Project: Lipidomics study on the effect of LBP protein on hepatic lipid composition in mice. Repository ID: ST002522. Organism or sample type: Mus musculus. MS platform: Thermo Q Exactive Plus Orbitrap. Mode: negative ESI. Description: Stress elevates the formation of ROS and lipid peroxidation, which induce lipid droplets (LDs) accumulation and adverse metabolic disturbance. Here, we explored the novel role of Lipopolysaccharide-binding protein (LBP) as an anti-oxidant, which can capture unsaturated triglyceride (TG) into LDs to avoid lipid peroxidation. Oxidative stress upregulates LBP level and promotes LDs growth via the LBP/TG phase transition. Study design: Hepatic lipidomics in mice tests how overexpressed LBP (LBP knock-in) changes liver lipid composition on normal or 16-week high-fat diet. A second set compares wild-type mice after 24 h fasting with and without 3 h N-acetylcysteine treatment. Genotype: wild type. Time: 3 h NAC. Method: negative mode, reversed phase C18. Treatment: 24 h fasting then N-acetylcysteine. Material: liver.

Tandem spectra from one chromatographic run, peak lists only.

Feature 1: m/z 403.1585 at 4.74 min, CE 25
50-100%: [77.4585 / 111.3055 / 111.6824 / 145.3212 / 178.7901]

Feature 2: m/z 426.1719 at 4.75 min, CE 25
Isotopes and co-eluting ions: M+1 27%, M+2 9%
50-100%: [99.9247 / 115.9199 / 381.1733]
15-50%: [118.8983 / 144.9223]
4-15%: [116.9273 / 140.1656 / 301.2276]

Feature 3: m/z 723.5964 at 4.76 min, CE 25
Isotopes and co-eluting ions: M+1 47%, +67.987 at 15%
50-100%: [283.2641]
15-50%: [723.5968]
4-15%: [301.2382]
0-4%: [283.2271 / 284.2666]

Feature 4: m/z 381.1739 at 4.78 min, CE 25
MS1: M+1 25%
50-100%: [381.1737]
15-50%: [116.9275]
4-15%: [99.9248 / 115.9195]
0-4%: [100.9252 / 100.9324 / 117.9355 / 227.2213 / 337.1830 / 351.1641 / 363.1623 / 369.1737]

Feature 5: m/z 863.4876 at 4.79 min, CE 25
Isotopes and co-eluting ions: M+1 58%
50-100%: [281.2263 / 301.2328 / 327.2306]
15-50%: [79.9307 / 125.8967 / 135.8629 / 151.1011 / 182.2164 / 283.2452 / 863.4893]

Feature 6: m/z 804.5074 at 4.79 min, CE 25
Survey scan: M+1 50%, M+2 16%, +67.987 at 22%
50-100%: [736.5195]
0-4%: [226.7638 / 301.2260 / 736.3668]

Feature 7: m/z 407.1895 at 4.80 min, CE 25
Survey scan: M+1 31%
50-100%: [407.1894]
15-50%: [99.9247 / 116.9275]
4-15%: [115.9196]
0-4%: [90.9398 / 100.9323 / 128.0986 / 139.0387 / 301.2240 / 345.1875 / 363.1992 / 403.1566]

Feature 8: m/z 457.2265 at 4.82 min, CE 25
50-100%: [115.9197]
15-50%: [83.0491 / 174.9550 / 301.2031 / 301.2430 / 425.1337]
4-15%: [116.9275 / 118.0062 / 156.1082 / 172.9536 / 389.4385 / 428.8033 / 457.2256]

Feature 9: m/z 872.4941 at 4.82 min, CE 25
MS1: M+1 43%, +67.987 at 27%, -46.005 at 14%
50-100%: [736.5192]
4-15%: [81.8353 / 88.6789 / 110.9430 / 313.4766 / 513.0630]

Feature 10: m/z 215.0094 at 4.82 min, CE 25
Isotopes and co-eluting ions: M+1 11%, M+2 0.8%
50-100%: [215.0093]
0-4%: [214.9612 / 214.9704 / 215.0590 / 215.1265]

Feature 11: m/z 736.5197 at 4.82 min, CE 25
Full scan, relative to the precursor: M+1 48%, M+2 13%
50-100%: [736.5189]
0-4%: [184.1235]

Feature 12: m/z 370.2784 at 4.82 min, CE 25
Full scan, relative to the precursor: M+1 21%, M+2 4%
50-100%: [99.9245]
15-50%: [275.9704 / 282.3323 / 301.2110]

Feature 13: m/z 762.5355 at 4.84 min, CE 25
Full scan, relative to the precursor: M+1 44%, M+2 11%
50-100%: [762.5341]
0-4%: [106.0788 / 115.9195 / 183.0709 / 255.2317 / 301.0509 / 301.2212 / 327.2327]

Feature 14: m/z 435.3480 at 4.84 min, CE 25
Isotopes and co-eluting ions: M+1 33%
50-100%: [435.3475]
4-15%: [123.0804 / 301.2285]
0-4%: [107.0485 / 144.8988 / 174.9556 / 197.0639 / 212.9049 / 281.1099 / 323.1498 / 407.4748]

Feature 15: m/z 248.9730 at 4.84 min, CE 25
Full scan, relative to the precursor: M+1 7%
50-100%: [248.9729]
4-15%: [112.9846]
0-4%: [154.9728 / 180.9119]

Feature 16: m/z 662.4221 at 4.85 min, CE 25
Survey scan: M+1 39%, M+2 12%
50-100%: [381.1731]
15-50%: [116.9274 / 301.2172 / 355.1598 / 407.1901]
4-15%: [199.1326 / 482.0890 / 566.7105]

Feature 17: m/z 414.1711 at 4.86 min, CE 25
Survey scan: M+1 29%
50-100%: [99.9250 / 115.9194 / 301.2397 / 369.1796]
15-50%: [90.9795 / 217.9680]

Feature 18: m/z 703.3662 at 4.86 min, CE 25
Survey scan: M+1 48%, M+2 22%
50-100%: [115.9198 / 158.9743 / 301.2295]
15-50%: [83.9647 / 168.0462 / 321.1954 / 341.1387 / 502.3560]

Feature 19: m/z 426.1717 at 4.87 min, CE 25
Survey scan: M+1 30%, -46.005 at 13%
50-100%: [99.9246 / 115.9196 / 381.1733]
15-50%: [144.9224 / 301.2270]
4-15%: [89.9351 / 100.9329 / 116.9280 / 144.8967 / 223.2573 / 227.7941 / 227.8146 / 290.7190 / 366.8673]

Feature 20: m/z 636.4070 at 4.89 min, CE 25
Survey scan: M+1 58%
50-100%: [324.3680 / 355.1588 / 381.1739]
15-50%: [271.7711 / 349.9978]

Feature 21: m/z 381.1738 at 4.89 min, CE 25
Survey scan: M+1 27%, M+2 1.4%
50-100%: [381.1737]
15-50%: [116.9275]
4-15%: [99.9246 / 115.9197]
0-4%: [117.9351 / 227.2102 / 261.9113 / 301.2280 / 337.1831 / 351.1626 / 369.1737 / 371.4026]

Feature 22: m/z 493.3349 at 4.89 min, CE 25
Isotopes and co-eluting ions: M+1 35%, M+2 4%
50-100%: [493.3366]
0-4%: [96.9589 / 140.0105 / 196.0367 / 227.7480 / 301.2264 / 432.2915 / 441.3401 / 465.2446 / 469.0234]

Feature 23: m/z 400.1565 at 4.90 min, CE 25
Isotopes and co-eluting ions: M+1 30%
50-100%: [99.9246 / 115.9196 / 355.1573]
15-50%: [116.9277 / 136.0386 / 144.9227 / 226.9110 / 301.2070 / 301.2413]

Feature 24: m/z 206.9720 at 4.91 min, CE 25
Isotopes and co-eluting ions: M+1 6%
50-100%: [162.9821 / 206.9723]
4-15%: [118.9920 / 163.0751 / 163.1108]
0-4%: [93.9321 / 121.0284 / 135.0440 / 139.0058 / 163.0035]

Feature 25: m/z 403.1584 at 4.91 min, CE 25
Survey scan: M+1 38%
50-100%: [99.9248 / 115.9194 / 403.1576]
15-50%: [116.9276 / 149.8727 / 198.9230]

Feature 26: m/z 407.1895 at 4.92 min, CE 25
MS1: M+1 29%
50-100%: [407.1897]
15-50%: [99.9243 / 116.9275]
4-15%: [115.9197 / 195.9189 / 301.1997 / 301.2352 / 395.1918]

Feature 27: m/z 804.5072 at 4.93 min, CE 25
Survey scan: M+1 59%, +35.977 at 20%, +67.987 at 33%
50-100%: [736.5187]
4-15%: [226.7730 / 301.2076]
0-4%: [208.8520 / 255.2291 / 281.2477 / 456.7413]

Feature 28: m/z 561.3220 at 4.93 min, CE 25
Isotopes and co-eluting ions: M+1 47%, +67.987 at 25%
50-100%: [493.3364]
15-50%: [301.2129]
4-15%: [133.1325 / 288.9351 / 301.2476]

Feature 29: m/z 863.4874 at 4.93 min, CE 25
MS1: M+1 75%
50-100%: [113.9117 / 168.0462 / 188.1385 / 210.8491 / 281.2290 / 327.2357 / 435.3913 / 863.4794]

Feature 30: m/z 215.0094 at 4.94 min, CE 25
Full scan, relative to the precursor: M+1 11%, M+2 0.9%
50-100%: [215.0092]
0-4%: [214.9608 / 214.9704 / 215.0483 / 215.0585 / 215.1277]

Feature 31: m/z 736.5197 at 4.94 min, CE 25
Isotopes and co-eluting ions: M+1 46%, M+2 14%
50-100%: [736.5189]
0-4%: [184.1241]

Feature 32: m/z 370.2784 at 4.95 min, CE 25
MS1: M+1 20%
50-100%: [99.9246]
15-50%: [238.2605 / 301.2126]

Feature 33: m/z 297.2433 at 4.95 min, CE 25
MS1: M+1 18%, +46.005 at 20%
50-100%: [297.2427]
0-4%: [157.8410]

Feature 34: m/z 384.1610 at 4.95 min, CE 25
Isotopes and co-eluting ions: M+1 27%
50-100%: [301.2206 / 358.1809]
15-50%: [99.9244 / 100.9247 / 112.9845 / 115.9194 / 116.9272 / 333.0125]
4-15%: [147.1388]

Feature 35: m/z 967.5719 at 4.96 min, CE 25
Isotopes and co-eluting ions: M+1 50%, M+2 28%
50-100%: [655.4224]
15-50%: [228.7956 / 301.2178 / 709.4315]
4-15%: [221.1529 / 479.4020 / 482.9696 / 513.4214 / 778.9024 / 907.7560]

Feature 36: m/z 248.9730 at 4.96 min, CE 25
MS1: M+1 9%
50-100%: [248.9729]
4-15%: [112.9845]
0-4%: [154.9729]

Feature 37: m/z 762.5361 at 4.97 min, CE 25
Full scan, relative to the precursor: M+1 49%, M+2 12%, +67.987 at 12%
50-100%: [762.5347]
0-4%: [89.9507 / 111.9692 / 226.8003 / 301.2169 / 319.3245 / 327.2352 / 396.3481 / 601.0190]

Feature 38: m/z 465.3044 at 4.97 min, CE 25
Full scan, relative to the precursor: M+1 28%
50-100%: [465.3005]
4-15%: [96.9590 / 301.2143]
0-4%: [159.9647 / 192.9267 / 216.7467 / 218.2214 / 389.1670 / 405.1014]

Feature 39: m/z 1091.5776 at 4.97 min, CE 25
50-100%: [115.9197 / 158.9749]
4-15%: [99.9248 / 100.9325 / 116.9277 / 135.8594 / 163.9745 / 227.9385 / 301.2158 / 518.4807 / 746.6258]

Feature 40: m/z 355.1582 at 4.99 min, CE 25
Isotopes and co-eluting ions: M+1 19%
50-100%: [355.1581]
15-50%: [116.9275]
4-15%: [99.9246 / 115.9194]
0-4%: [197.9406 / 229.8457 / 311.1673 / 343.1582]

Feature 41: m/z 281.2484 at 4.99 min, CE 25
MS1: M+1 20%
50-100%: [281.2482]
0-4%: [281.1761 / 281.2178 / 281.2851]

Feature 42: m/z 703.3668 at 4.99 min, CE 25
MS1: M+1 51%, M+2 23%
50-100%: [115.9196 / 158.9746]
4-15%: [100.9325 / 227.7841]
0-4%: [116.9280 / 144.8998 / 227.7617 / 283.2506 / 292.9475 / 301.2245]

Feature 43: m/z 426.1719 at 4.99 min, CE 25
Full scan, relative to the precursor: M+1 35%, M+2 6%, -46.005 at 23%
50-100%: [99.9246 / 115.9197 / 381.1740]
15-50%: [116.9274 / 144.9228 / 301.2105]
4-15%: [182.0100 / 364.8731]

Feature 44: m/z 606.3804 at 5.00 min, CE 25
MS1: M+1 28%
50-100%: [226.8862 / 301.2233]
15-50%: [412.8068 / 458.0062]

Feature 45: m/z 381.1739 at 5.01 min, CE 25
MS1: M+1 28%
50-100%: [381.1737]
15-50%: [116.9274]
4-15%: [99.9247 / 115.9197]
0-4%: [140.9038 / 154.0603 / 168.0591 / 265.9020 / 301.2047 / 301.2362 / 337.1844 / 351.1611 / 369.1739]

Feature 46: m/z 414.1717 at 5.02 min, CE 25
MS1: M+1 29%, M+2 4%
50-100%: [99.9247 / 115.9196 / 369.1742]
15-50%: [116.9277 / 144.9226 / 228.0551 / 301.2215]
4-15%: [92.9280 / 391.1364]

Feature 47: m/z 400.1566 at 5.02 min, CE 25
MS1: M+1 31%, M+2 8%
50-100%: [99.9246 / 115.9197 / 355.1585]
15-50%: [144.9229 / 301.2208]

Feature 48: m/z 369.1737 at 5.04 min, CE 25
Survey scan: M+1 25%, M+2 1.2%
50-100%: [369.1735]
15-50%: [116.9275]
4-15%: [99.9249 / 115.9198]
0-4%: [100.9323 / 117.9352 / 139.0908 / 158.9191 / 164.9262 / 174.9552 / 325.1828 / 339.1636 / 357.1740]

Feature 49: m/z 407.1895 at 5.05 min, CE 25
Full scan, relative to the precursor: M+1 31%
50-100%: [407.1897]
15-50%: [116.9278]
4-15%: [99.9249 / 112.9848 / 115.9198 / 118.0695 / 208.9522 / 301.2084]

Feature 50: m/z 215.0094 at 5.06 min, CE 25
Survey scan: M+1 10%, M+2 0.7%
50-100%: [215.0092]
0-4%: [214.9598 / 215.0482 / 215.0574 / 215.1280]

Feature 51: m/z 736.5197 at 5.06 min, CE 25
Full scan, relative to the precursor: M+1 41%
50-100%: [736.5193]
0-4%: [184.1257 / 230.0650 / 269.9294 / 301.2321 / 364.1230 / 501.1967 / 673.3243]

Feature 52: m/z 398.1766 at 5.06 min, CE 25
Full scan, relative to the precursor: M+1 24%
50-100%: [115.9202 / 116.9275 / 372.1968]
15-50%: [352.1714 / 398.1744]
4-15%: [91.0380 / 99.9249 / 168.0318 / 229.2325 / 229.2556 / 246.1140]

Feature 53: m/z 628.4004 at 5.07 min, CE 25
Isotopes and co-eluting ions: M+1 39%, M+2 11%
50-100%: [277.1231 / 301.2255]
15-50%: [84.0076 / 360.1567 / 378.8179]

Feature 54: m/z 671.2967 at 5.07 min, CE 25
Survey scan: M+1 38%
50-100%: [126.9040]
4-15%: [91.8738 / 96.9492 / 215.0456 / 553.6606 / 558.7219]

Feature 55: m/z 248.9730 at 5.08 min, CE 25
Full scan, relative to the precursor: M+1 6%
50-100%: [248.9729]
4-15%: [112.9846]
0-4%: [154.9729 / 180.9112]

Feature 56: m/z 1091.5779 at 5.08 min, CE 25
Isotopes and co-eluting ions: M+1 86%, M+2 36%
50-100%: [115.9197 / 158.9744]
4-15%: [80.9767 / 99.9250 / 100.9321 / 197.2500 / 252.1192 / 347.4315 / 361.3353 / 394.3984 / 510.9823 / 578.1376]

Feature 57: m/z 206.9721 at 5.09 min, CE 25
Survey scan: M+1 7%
50-100%: [162.9820]
15-50%: [206.9724]
4-15%: [118.9920 / 121.0283 / 139.0052 / 163.0033 / 163.0766 / 163.1129 / 164.8957]
0-4%: [75.1058 / 90.9245 / 102.0515 / 109.0284 / 110.9324 / 127.1679 / 168.0379]

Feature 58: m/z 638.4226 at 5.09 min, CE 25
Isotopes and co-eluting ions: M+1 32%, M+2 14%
50-100%: [226.8183 / 369.1756 / 556.3790]
15-50%: [79.9564 / 129.9675 / 148.0865 / 226.8422 / 295.9164 / 301.2234]

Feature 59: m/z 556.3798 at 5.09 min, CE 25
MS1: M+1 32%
50-100%: [556.3795]
0-4%: [110.9239 / 144.8798 / 271.9129 / 277.1241 / 278.1288 / 284.7991 / 296.2663 / 301.2322 / 320.6690 / 381.7522 / 403.3312]

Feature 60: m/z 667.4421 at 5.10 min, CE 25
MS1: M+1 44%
50-100%: [115.9198 / 158.9746 / 255.2322 / 301.2099]
15-50%: [78.9176 / 142.1686 / 219.9910 / 301.2451]

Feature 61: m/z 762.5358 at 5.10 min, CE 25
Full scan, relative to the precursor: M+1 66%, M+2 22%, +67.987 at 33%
50-100%: [762.5339]
0-4%: [95.9673 / 110.9274 / 134.0620 / 360.7678 / 374.2644]

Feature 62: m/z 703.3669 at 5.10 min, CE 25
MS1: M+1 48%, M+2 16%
50-100%: [115.9196 / 158.9746]
4-15%: [100.9325]
0-4%: [99.9247 / 116.9271]

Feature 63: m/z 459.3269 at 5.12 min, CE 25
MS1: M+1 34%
50-100%: [459.3268]
0-4%: [94.9448 / 174.9552 / 193.9149 / 301.2294]

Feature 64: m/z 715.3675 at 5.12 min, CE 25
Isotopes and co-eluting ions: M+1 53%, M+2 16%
50-100%: [115.9197 / 158.9747]
4-15%: [100.9327 / 301.2100]
0-4%: [134.0089]

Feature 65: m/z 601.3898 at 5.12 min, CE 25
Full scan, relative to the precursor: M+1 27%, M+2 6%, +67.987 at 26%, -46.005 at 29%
50-100%: [277.1216]
15-50%: [227.7792 / 255.8471 / 388.7213 / 497.3877 / 584.9011]

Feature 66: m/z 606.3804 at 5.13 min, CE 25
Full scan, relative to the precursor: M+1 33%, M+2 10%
50-100%: [606.3832]
15-50%: [277.1226]
4-15%: [110.9199 / 170.1059 / 228.2731 / 278.1256 / 301.2354 / 381.4264 / 580.3600]

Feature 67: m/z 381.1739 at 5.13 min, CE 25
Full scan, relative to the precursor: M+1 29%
50-100%: [381.1739]
15-50%: [116.9276]
4-15%: [99.9247 / 115.9196 / 226.8889]
0-4%: [100.9246 / 127.9191 / 184.8198 / 215.2480 / 337.1862 / 351.1635 / 369.1727]

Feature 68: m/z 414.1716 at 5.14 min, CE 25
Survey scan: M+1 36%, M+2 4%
50-100%: [99.9246 / 115.9193 / 369.1730]
15-50%: [144.9226 / 227.2130 / 301.2317]
4-15%: [116.9274 / 301.1953 / 375.2597 / 403.2538]

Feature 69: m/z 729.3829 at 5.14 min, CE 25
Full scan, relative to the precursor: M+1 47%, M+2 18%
50-100%: [115.9196 / 158.9746]
4-15%: [100.9323]
0-4%: [116.9276 / 227.7482 / 301.2184]

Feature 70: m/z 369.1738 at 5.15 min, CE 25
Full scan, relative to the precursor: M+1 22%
50-100%: [369.1736]
15-50%: [116.9275]
4-15%: [99.9248 / 115.9195]
0-4%: [100.9325 / 117.9349 / 136.8556 / 152.1908 / 155.0811 / 164.9265 / 202.9052 / 229.0062 / 229.0286 / 234.9705 / 301.2219 / 325.1834 / 339.1628 / 357.1735]

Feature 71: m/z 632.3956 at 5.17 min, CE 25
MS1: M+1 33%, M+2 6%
50-100%: [227.3116 / 301.2246]
15-50%: [80.3267 / 87.6604 / 101.0242 / 105.2300 / 120.3096 / 426.5640]

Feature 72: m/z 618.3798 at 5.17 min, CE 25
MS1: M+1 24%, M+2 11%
50-100%: [188.9468 / 255.8376 / 354.0233 / 429.2179 / 522.5813]

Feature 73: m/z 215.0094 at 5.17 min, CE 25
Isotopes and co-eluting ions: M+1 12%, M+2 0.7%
50-100%: [215.0092]
0-4%: [214.9594 / 215.0481 / 215.0571 / 215.1271]

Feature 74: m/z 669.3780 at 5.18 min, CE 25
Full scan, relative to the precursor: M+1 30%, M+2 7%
50-100%: [112.9845]
4-15%: [115.9196 / 116.9188 / 230.1089]
0-4%: [158.9769]
